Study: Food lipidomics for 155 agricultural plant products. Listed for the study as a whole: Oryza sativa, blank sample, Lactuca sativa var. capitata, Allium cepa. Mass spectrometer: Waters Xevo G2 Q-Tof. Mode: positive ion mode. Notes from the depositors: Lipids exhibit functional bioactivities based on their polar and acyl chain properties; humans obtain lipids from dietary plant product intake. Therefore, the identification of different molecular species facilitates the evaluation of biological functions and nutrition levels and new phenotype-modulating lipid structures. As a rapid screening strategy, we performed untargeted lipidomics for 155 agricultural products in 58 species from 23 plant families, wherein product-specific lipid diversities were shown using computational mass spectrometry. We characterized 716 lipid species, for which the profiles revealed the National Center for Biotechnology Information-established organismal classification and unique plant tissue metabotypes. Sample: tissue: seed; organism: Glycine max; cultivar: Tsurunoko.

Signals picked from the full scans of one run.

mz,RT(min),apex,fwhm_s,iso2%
141.0885,1.06,7.5e2,3,-
217.1062,1.06,6.0e2,3,-
121.1022,1.06,6.0e2,3,-
187.1319,1.06,5.9e2,1,-
223.1360,1.06,8.0e2,4,-
251.1819,1.07,8.8e2,3,-
318.1891,1.07,7.8e2,2,-
269.1724,1.07,8.2e2,2,-
251.1880,1.07,7.2e2,2,-
237.1442,1.07,6.4e2,2,-
167.1122,1.07,6.4e2,2,-
139.1154,1.07,5.6e2,2,-
260.1476,1.08,1.2e3,2,-
391.2886,1.08,8.9e2,3,-
193.1218,1.08,8.6e2,7,-
253.2198,1.08,6.1e2,1,-
171.1014,1.08,1.3e3,3,-
111.0820,1.08,7.4e2,5,-
311.2929,1.08,7.3e2,2,-
267.1242,1.08,5.9e2,7,-
246.1770,1.08,5.4e2,2,-
190.9577,1.08,1.6e3,3,-
276.1780,1.08,1.1e3,1,-
274.1637,1.08,1.1e3,5,-
131.0763,1.08,9.7e2,1,-
227.2023,1.08,8.7e2,6,-
246.1643,1.09,1.1e3,2,-
267.1429,1.09,7.3e2,2,-
111.0784,1.09,6.6e2,2,-
155.0716,1.09,6.5e2,6,-
182.1906,1.09,5.4e2,5,-
283.1516,1.09,1.1e3,2,-
262.1642,1.09,8.3e2,2,-
243.1199,1.09,6.3e2,3,-
251.1624,1.10,5.8e2,4,-
229.1068,1.10,6.8e2,2,-
227.2087,1.11,6.9e2,2,-
318.1952,1.11,6.5e2,3,-
199.1343,1.11,5.5e2,4,-
272.1885,1.11,7.9e2,3,-
155.1076,1.11,1.7e3,10,-
151.0957,1.11,7.0e2,2,-
157.0874,1.12,1.4e3,4,-
205.0903,1.12,1.1e3,2,-
201.1132,1.12,8.5e2,3,-
185.1182,1.12,1.4e3,18,-
153.0930,1.12,1.0e3,7,-
255.1235,1.12,8.2e2,12,-
181.1233,1.12,7.6e2,3,-
217.1092,1.12,6.3e2,3,-
127.1110,1.12,5.9e2,2,-
316.1734,1.13,7.4e2,2,-
195.1436,1.13,1.0e3,1,-
262.1645,1.13,9.8e2,3,-
195.1037,1.13,8.2e2,3,-
391.2815,1.13,8.1e2,5,-
283.1591,1.13,7.4e2,2,-
269.1797,1.13,5.5e2,3,-
288.1774,1.14,1.3e3,2,-
353.2672,1.14,8.1e2,2,-
187.0948,1.14,7.2e2,4,-
285.1626,1.14,6.9e2,2,-
211.1000,1.14,6.0e2,2,-
188.9612,1.14,1.4e3,2,-
255.1549,1.14,1.3e3,2,-
199.0958,1.14,1.1e3,1,-
277.1775,1.14,6.1e2,2,-
149.9323,1.15,2.0e3,10,-
171.1494,1.15,1.4e3,2,-
137.0973,1.15,8.7e2,5,-
230.1463,1.15,5.8e2,2,-
179.1064,1.15,9.6e2,6,-
219.1747,1.15,5.6e2,2,-
139.0495,1.15,1.3e3,7,-
171.1010,1.15,8.1e2,2,-
257.1403,1.16,7.0e2,5,-
239.1627,1.16,5.5e2,5,-
228.1970,1.16,1.5e3,13,-
141.0906,1.16,9.8e2,5,-
262.1725,1.16,8.5e2,3,-
167.0668,1.16,8.2e2,1,-
229.1436,1.17,1.3e3,19,-
209.1178,1.17,1.2e3,12,-
213.1469,1.17,9.5e2,7,-
177.1330,1.17,8.6e2,2,-
129.1030,1.17,8.2e2,8,-
204.1264,1.17,6.4e2,1,-
353.2666,1.18,7.0e2,2,-
243.1606,1.18,6.9e2,3,-
295.1973,1.18,6.1e2,2,-
195.1254,1.18,5.9e2,1,-
237.1537,1.18,5.5e2,4,-
239.1295,1.18,9.0e2,1,-
267.1518,1.18,8.5e2,2,-
245.1435,1.18,7.6e2,2,-
253.1821,1.18,7.4e2,7,-
237.1793,1.18,9.2e2,4,-
246.1764,1.18,7.5e2,2,-
153.0895,1.18,7.1e2,5,-
111.0833,1.18,6.2e2,2,-
